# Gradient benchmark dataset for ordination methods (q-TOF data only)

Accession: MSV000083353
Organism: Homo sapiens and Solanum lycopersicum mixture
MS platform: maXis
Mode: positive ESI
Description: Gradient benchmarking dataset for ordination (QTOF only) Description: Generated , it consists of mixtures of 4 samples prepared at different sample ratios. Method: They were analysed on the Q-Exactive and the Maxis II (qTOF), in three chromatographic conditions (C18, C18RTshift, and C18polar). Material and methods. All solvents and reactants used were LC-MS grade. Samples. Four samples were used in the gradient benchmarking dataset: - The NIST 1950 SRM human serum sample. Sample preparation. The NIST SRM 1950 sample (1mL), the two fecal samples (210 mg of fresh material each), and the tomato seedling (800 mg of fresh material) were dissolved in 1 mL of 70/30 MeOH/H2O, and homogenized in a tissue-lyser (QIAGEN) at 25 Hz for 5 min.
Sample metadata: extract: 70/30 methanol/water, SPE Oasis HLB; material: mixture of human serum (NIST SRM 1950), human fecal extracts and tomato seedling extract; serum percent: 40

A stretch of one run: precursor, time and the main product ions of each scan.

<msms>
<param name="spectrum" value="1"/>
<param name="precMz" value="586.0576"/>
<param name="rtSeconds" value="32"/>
<productMz>125.9947 393.9686 413.9702 456.0103 475.9989 476.9886 557.9302 558.0165 559.0229 560.0195</productMz>
<relInt>0.044 0.134 0.071 0.110 0.102 0.081 0.056 1.000 0.127 0.049</relInt>
</msms>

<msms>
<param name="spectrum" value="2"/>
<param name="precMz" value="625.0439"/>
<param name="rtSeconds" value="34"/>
<productMz>393.9704 455.9881 475.9948 477.9895 540.0062 541.0079 558.0162 622.0290 623.0317</productMz>
<relInt>0.037 0.031 0.039 0.061 0.154 0.042 0.051 1.000 0.344</relInt>
</msms>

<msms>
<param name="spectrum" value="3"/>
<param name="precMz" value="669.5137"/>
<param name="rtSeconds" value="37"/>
<productMz>393.9672 477.9742 519.9930 540.0061 541.0005 541.0347 582.0233 601.9556 602.0248 622.0290 623.0307</productMz>
<relInt>0.080 0.071 0.038 0.056 0.040 0.051 0.042 0.038 0.155 1.000 0.139</relInt>
</msms>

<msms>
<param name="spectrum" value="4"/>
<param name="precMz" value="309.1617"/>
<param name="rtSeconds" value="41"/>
<productMz>104.1062 129.0259 134.0567 145.0526 148.0770 160.0484 173.0526 176.0934 180.0898 181.0495 182.0503 184.0991 203.0369 225.0757 226.0778 231.0672 232.0794 242.0596 243.0591 260.0698 275.0919 276.0943</productMz>
<relInt>0.137 0.110 0.079 0.080 0.124 0.100 0.149 0.111 0.352 1.000 0.187 0.077 0.111 0.994 0.124 0.592 0.099 0.156 0.149 0.377 0.970 0.097</relInt>
</msms>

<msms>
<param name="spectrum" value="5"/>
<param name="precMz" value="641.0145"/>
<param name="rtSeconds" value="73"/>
<productMz>248.9748 280.9823 393.9745 456.0088 518.0068 538.0175 562.0046 582.0233 583.9551 602.0266 603.0214 604.0556 619.9612 622.0613 637.9813</productMz>
<relInt>0.061 0.062 0.074 0.074 0.098 0.054 0.073 0.110 0.083 1.000 0.131 0.098 0.066 0.066 0.058</relInt>
</msms>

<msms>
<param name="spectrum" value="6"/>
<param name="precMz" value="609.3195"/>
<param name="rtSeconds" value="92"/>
<productMz>303.0521 304.0490 339.2200</productMz>
<relInt>1.000 0.112 0.176</relInt>
</msms>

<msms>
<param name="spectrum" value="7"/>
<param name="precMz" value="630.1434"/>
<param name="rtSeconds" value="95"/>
<productMz>98.9730 185.0426 201.0020 219.0195 237.0277 245.0308 263.0402 303.0506 324.0319 325.0332 331.0504 331.1003 332.1006 341.0061 359.0121 377.0149 378.0230 394.9971 395.0279 401.0150 487.0807 503.0492</productMz>
<relInt>0.084 0.132 0.205 0.200 0.119 0.149 0.101 1.000 0.246 0.221 0.089 0.930 0.130 0.092 0.146 0.338 0.091 0.105 0.249 0.088 0.100 0.117</relInt>
</msms>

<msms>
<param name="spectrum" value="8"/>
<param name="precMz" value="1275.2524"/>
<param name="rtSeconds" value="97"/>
<productMz>301.0078 303.0126 303.0487 431.0013 443.0032 503.0332 517.0286 518.0171 519.0233 520.0253 521.0302 633.1404 634.1393 647.0808 658.0031 659.0082 660.0023 665.0840 666.0766 667.0822 669.0855 966.1068</productMz>
<relInt>0.070 0.050 0.072 0.048 0.065 0.130 0.071 0.131 0.750 0.166 0.110 0.324 0.055 0.062 1.000 0.447 0.071 0.383 0.147 0.055 0.053 0.048</relInt>
</msms>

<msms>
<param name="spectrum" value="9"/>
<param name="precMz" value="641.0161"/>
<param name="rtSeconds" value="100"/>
<productMz>103.0078 303.0441 339.2214 363.2406 455.9973 457.9870 518.0062 519.9845 539.9959 541.9976 562.0128 582.0287 583.0219 599.9485 602.0227 603.0367 604.0265 617.9558 619.9655 621.3298 622.0523 637.9667</productMz>
<relInt>0.039 0.038 0.054 0.036 0.040 0.065 0.088 0.038 0.048 0.035 0.088 0.074 0.041 0.034 1.000 0.081 0.046 0.035 0.034 0.054 0.054 0.059</relInt>
</msms>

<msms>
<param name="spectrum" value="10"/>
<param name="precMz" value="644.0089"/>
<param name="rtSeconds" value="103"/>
<productMz>321.2119 339.2117 455.9896 478.0161 518.0132 522.0067 538.0223 540.0190 542.0005 563.0147 602.0234 603.0225 604.0293 619.9711 639.9824 640.9909 641.9987 644.0179</productMz>
<relInt>0.053 0.056 0.089 0.056 0.126 0.066 0.052 0.102 0.073 0.057 1.000 0.193 0.099 0.046 0.097 0.066 0.050 0.308</relInt>
</msms>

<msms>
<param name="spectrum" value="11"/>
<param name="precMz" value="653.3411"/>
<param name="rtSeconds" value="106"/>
<productMz>491.5635 602.0292 653.3353</productMz>
<relInt>0.055 0.065 1.000</relInt>
</msms>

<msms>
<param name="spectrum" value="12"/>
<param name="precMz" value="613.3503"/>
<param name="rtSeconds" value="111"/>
<productMz>112.0884 152.0788 153.9716 273.0595 292.1073 303.0488 334.1541 403.0462 558.0202</productMz>
<relInt>0.202 0.241 0.207 0.195 0.224 1.000 0.195 0.195 0.359</relInt>
</msms>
